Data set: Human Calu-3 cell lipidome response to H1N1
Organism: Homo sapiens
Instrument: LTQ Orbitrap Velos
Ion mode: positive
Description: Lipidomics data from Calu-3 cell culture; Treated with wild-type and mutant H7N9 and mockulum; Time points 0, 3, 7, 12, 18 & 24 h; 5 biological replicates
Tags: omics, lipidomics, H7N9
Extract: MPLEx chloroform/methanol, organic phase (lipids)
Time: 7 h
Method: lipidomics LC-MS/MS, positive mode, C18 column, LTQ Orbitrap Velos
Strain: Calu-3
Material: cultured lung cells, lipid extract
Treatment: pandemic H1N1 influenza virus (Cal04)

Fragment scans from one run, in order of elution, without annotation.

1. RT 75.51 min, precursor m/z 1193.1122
strong (>30%): 1175.055 892.038 891.080 1089.169 1133.087 889.993 1184.832 1161.712 1135.398 1150.531
medium (5-30%): 1133.865 1149.164 1129.804 1078.565 1107.145 390.005 1176.326 469.983

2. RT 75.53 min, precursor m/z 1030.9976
strong (>30%): 1013.962 1012.930
medium (5-30%): 999.470 647.812 731.815 988.927 971.742 972.678 970.696 758.216 901.041 661.725 390.183 987.761 1012.161 467.965 850.927 986.585

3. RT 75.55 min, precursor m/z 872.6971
strong (>30%): 184.082
medium (5-30%): 855.855 854.981 812.727 573.559 760.832 575.718
weak (<5%): 410.363 687.655 590.463 577.702 832.917

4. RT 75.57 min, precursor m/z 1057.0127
strong (>30%): 1038.842 944.837 1039.867 790.864 602.622 997.215 1019.992 943.151 1015.323 789.631 926.888
medium (5-30%): 749.835 844.569 979.799 690.547 513.440 466.169 569.728

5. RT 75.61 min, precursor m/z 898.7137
strong (>30%): 881.727 183.988 880.901 601.666 880.163
medium (5-30%): 839.847 599.721 863.843 600.754 866.036 786.827 838.846 492.465 840.912 619.511 685.583 603.631 676.025

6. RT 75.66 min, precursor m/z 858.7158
strong (>30%): 184.018
medium (5-30%): 841.610 185.048 840.731
weak (<5%): 798.892

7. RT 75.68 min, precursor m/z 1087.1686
strong (>30%): 1068.847 1070.036 1050.177 1055.229 1044.460 1036.321 1032.034 999.199 931.066 940.737 900.777 947.425
medium (5-30%): 679.622 689.770 1027.841 1052.364 673.658 425.128

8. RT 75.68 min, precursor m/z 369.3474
strong (>30%): 369.346 327.073
medium (5-30%): 161.130 147.115 135.115 109.100 95.084 149.130 259.238 215.176 175.145 243.207 189.161 123.115 203.176 257.222 121.100 163.146

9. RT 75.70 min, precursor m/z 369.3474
strong (>30%): 351.321 327.079 243.136 203.143 287.309 161.059 257.289 259.247 233.265 352.273
medium (5-30%): 135.143 309.163 273.312 281.146 229.265 147.145 313.283 247.284

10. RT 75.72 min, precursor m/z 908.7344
strong (>30%): 184.083 849.795 891.019 607.721 848.814 891.764
medium (5-30%): 625.647 642.599 723.502 767.763 851.076 847.490 866.486 663.857 430.150 719.434 517.479 853.443

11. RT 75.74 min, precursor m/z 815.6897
strong (>30%): 184.030 797.979
medium (5-30%): 796.822 790.964 746.480 779.554 185.236 269.114 403.416 675.946 787.960 185.963 784.099 769.282 772.778 281.284 758.228 759.868

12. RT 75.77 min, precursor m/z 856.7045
strong (>30%): 183.982

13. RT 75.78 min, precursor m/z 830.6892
strong (>30%): 183.975

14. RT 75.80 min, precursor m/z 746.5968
strong (>30%): 184.021
medium (5-30%): 605.606 547.322
weak (<5%): 728.757

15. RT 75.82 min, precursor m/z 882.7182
strong (>30%): 183.962
medium (5-30%): 823.746 822.459 616.524 770.849 864.896
weak (<5%): 723.351 847.930

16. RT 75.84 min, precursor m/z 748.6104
strong (>30%): 183.968
medium (5-30%): 730.735 364.201 185.019 385.296 731.709

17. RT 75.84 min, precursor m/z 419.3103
strong (>30%): 149.021
medium (5-30%): 135.079 419.314 95.084 123.115 123.079 109.099 360.832 401.239 149.130 222.973 401.196 206.967
weak (<5%): 207.965 340.155 106.858 270.733 195.969

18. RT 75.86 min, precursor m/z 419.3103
strong (>30%): 275.084 127.143 401.318 293.126
medium (5-30%): 402.300 149.046 359.004 261.102
weak (<5%): 327.014

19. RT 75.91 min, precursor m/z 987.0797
strong (>30%): 970.023 968.931
medium (5-30%): 926.772 687.604 390.086 928.895 952.034 927.652 388.149 942.987 576.677 957.737 950.781 575.412 424.107 537.727 577.611 891.809

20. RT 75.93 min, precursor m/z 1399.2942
strong (>30%): 1382.428 1335.113 1383.227 904.732 1001.833 1356.910 453.172 1365.657 1180.169 325.344
medium (5-30%): 1023.024 1222.172 1277.825 1342.251 1350.968 1384.788 1363.628 1332.333

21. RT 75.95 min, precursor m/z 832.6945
strong (>30%): 184.085
medium (5-30%): 185.088 814.744 355.176 815.758 186.095
weak (<5%): 773.596 761.820

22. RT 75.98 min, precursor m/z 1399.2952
strong (>30%): 1380.820 1382.465 1381.836 1363.518 1343.576 1028.484 957.918 844.802 971.813 956.934 895.901 641.837 1021.405 1231.926 1195.253 1355.837 651.505 1211.429

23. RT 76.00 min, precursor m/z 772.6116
strong (>30%): 184.105
medium (5-30%): 754.664 712.625 729.622 508.426 713.516 748.812 755.604
weak (<5%): 726.852 714.808 538.552

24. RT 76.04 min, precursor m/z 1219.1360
strong (>30%): 917.953 1201.463 669.520 1168.621 908.005
medium (5-30%): 1216.109 390.150 873.868 1183.859 1177.207 1025.046 636.516 1217.084 1138.764 1063.505 1187.054 920.132 1176.389

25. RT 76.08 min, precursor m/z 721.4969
strong (>30%): 183.982
medium (5-30%): 185.040 703.030 704.612 703.850 661.028
weak (<5%): 663.577

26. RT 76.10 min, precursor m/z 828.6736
strong (>30%): 183.967
medium (5-30%): 811.255 769.689 798.804 810.006 811.942
weak (<5%): 792.728

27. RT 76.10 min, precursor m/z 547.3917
strong (>30%): 305.134 193.010
medium (5-30%): 263.015 133.084 121.063

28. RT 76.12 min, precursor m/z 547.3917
strong (>30%): 305.114 435.262 530.369
medium (5-30%): 529.396 323.118 487.243 489.287
weak (<5%): 417.286

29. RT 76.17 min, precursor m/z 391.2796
strong (>30%): 279.109 148.961
medium (5-30%): 260.954 113.106 166.990 71.092 373.281

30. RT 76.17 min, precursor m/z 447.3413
strong (>30%): 289.105 141.101 307.205
medium (5-30%): 429.368 99.121 389.410 387.232 149.005

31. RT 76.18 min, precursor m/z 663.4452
strong (>30%): 495.259 551.320
medium (5-30%): 607.382 439.197

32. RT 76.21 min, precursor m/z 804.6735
strong (>30%): 183.984
weak (<5%): 184.810

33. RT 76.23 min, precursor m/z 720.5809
strong (>30%): 184.032
medium (5-30%): 702.607 703.625

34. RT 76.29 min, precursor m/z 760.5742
strong (>30%): 183.981
medium (5-30%): 742.484 743.609 505.161 700.625 619.668
weak (<5%): 547.405

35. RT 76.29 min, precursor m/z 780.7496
strong (>30%): 184.070 597.473
medium (5-30%): 146.979 263.975 417.101 451.298 182.970 243.172 196.875 481.181 436.700 331.208 91.906

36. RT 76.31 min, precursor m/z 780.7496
strong (>30%): 762.736 721.585 763.650
medium (5-30%): 639.619 722.552 408.876 720.557 723.674 611.709 597.547 591.443 478.314 423.454 387.397 576.620 627.495 736.449 620.369

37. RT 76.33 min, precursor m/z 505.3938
strong (>30%): 487.413 488.365 447.348
medium (5-30%): 496.541 445.303 469.454 497.484 446.291 489.089 333.306 463.514 417.372 365.402 319.249 377.361 473.436 411.375 414.289

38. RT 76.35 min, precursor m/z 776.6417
strong (>30%): 184.024
medium (5-30%): 591.460 759.742 538.566 733.698 716.623 390.343 185.091 590.350
weak (<5%): 385.382 702.915

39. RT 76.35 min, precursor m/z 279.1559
strong (>30%): 149.021 201.043 95.084 219.053
medium (5-30%): 109.100 121.100 123.115 123.079 135.115 261.160 137.094 130.084 107.084 149.132 222.974 261.197 161.130 218.904

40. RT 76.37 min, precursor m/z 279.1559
strong (>30%): 205.058 261.218
medium (5-30%): 219.173 262.231 203.172 237.212 223.117 243.286 233.246 197.102 179.045 221.097 235.254 166.964 123.100 177.101 149.042 251.156

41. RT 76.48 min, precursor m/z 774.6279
strong (>30%): 184.011
medium (5-30%): 756.755 591.696 746.898 714.827 731.719
weak (<5%): 757.535 184.914 751.268

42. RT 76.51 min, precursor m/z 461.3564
strong (>30%): 222.973 149.021 223.975
medium (5-30%): 224.976 109.100 95.084 459.181 123.079 179.024 137.999 123.115 323.370 457.168 403.094 195.027 156.932
weak (<5%): 157.082 367.433

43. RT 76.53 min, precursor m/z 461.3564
strong (>30%): 443.296 303.202 401.085 289.148 444.338
medium (5-30%): 403.232 307.248 452.519 405.288 141.137 99.101 155.122 425.358 419.338 384.299 416.407 321.355 387.347

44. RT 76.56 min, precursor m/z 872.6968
strong (>30%): 184.005 855.805
medium (5-30%): 854.233 687.611 608.527 575.572 492.482
weak (<5%): 759.972 836.166 848.005 833.079 504.506

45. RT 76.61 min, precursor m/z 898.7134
strong (>30%): 881.737 183.941 880.616 601.612
medium (5-30%): 839.681 861.142 862.281 599.535 866.571 272.918 838.733 863.579 882.981 464.377 552.352 797.327 857.286 636.648

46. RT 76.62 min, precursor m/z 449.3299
strong (>30%): 431.385
medium (5-30%): 391.249 389.138 291.199 432.438 413.429 407.461 403.304 141.092 290.231 405.304 414.342 123.071 343.426 390.255 387.342 417.288 278.317

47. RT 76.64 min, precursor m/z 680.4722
strong (>30%): 663.583 662.429 624.544
medium (5-30%): 622.169 608.696 627.253 645.451 620.422 637.091 635.894 606.634 556.282 547.513 644.478 353.252 568.340 561.450 670.674

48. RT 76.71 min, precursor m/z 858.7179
strong (>30%): 183.983
medium (5-30%): 185.056 840.718 841.724

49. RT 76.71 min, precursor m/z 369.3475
strong (>30%): 369.347 327.074
medium (5-30%): 161.130 147.115 135.115 109.100 149.130 95.084 175.146 259.238 243.207 215.176 189.161 257.222 203.176 123.115 233.223 287.269

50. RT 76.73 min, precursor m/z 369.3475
strong (>30%): 351.218 243.221 287.325 327.035 233.255 203.144 257.230 161.146 308.967 135.143 352.286 259.231 189.118 215.195 273.307 147.134
medium (5-30%): 281.062 219.204

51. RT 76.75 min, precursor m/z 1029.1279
strong (>30%): 1012.132 1010.641 968.808 1011.467
medium (5-30%): 994.118 970.788 390.162 453.094 984.747 650.480 969.921 980.315 426.051 999.036 574.520 895.390 810.525 982.882

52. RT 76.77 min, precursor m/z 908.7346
strong (>30%): 849.734 183.996 848.541 607.675 890.875
medium (5-30%): 891.850 796.828 851.304 725.850 889.988 864.990 624.527 599.452 649.685 664.010 866.321 603.493 723.517

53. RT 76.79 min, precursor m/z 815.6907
strong (>30%): 184.045 797.808
medium (5-30%): 798.692 559.693 806.418 711.833 779.158 691.709 755.809 525.361 719.734 756.520 474.292 309.369 790.091 771.629 499.443
weak (<5%): 320.254

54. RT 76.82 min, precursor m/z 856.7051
strong (>30%): 184.027
weak (<5%): 592.573

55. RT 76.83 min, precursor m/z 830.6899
strong (>30%): 184.024
weak (<5%): 813.012

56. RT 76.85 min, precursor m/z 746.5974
strong (>30%): 184.007
medium (5-30%): 605.576 547.439
weak (<5%): 728.619

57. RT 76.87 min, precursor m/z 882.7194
strong (>30%): 183.989 823.787
medium (5-30%): 822.833 616.556 864.213 770.916 865.132
weak (<5%): 797.773 600.452 845.180 789.228

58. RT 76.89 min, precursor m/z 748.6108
strong (>30%): 184.015
medium (5-30%): 730.359 364.264 185.017 731.509 607.624
weak (<5%): 385.421

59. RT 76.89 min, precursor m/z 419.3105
strong (>30%): 149.021
medium (5-30%): 135.078 419.305 360.833 123.115 109.100 95.085 275.969 206.959 184.066 117.068
weak (<5%): 268.915 207.967 123.078 401.364

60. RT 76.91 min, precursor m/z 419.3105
strong (>30%): 275.062 127.134 293.157 401.255
medium (5-30%): 402.286 148.965 359.161 361.164

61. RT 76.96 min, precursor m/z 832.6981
strong (>30%): 184.005
medium (5-30%): 185.053 814.692 186.109 805.126 815.783
weak (<5%): 576.483

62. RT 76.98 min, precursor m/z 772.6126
strong (>30%): 184.042
medium (5-30%): 754.686 755.687 713.677 730.758 687.295
weak (<5%): 631.742 508.303 738.233

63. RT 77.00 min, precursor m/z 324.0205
strong (>30%): 263.980 264.944 306.171
medium (5-30%): 305.277 307.226
weak (<5%): 266.104

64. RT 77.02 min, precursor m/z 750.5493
strong (>30%): 183.990 364.302 732.336 390.249 692.009
medium (5-30%): 733.849 185.050 690.576 387.375 609.640 361.254 663.495 733.139 511.471 549.596 707.610 494.567
weak (<5%): 574.522

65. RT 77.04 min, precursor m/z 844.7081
strong (>30%): 183.987
medium (5-30%): 826.947 785.500 659.739 826.171 720.845 185.088 464.466 661.843
weak (<5%): 490.428 757.150

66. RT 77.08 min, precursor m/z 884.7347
strong (>30%): 183.985
medium (5-30%): 866.632 867.493 184.989
weak (<5%): 772.772

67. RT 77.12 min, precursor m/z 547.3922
strong (>30%): 305.107 435.271 530.415
medium (5-30%): 529.510 323.077 487.246 489.371 417.311
weak (<5%): 528.624 538.081

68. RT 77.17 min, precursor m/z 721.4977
strong (>30%): 705.482
medium (5-30%): 184.055 704.595 703.853 663.763
weak (<5%): 664.482 335.227 185.048

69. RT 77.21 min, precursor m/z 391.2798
strong (>30%): 279.123 148.936
medium (5-30%): 113.059 261.087 166.966 373.251 71.090

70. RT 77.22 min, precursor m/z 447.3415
strong (>30%): 289.050 141.067 307.129
medium (5-30%): 429.464 99.046 430.305 149.053 387.204
weak (<5%): 431.186 389.211 345.265

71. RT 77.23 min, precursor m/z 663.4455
strong (>30%): 495.259 551.320
medium (5-30%): 607.382 439.197

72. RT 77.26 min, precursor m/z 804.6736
strong (>30%): 183.982
medium (5-30%): 786.670
weak (<5%): 787.573

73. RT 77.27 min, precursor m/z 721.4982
strong (>30%): 184.016
medium (5-30%): 703.225 185.088 661.288 704.121 595.133 662.834
weak (<5%): 677.541

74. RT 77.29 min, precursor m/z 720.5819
strong (>30%): 183.981
medium (5-30%): 720.573 702.524 703.452 594.429
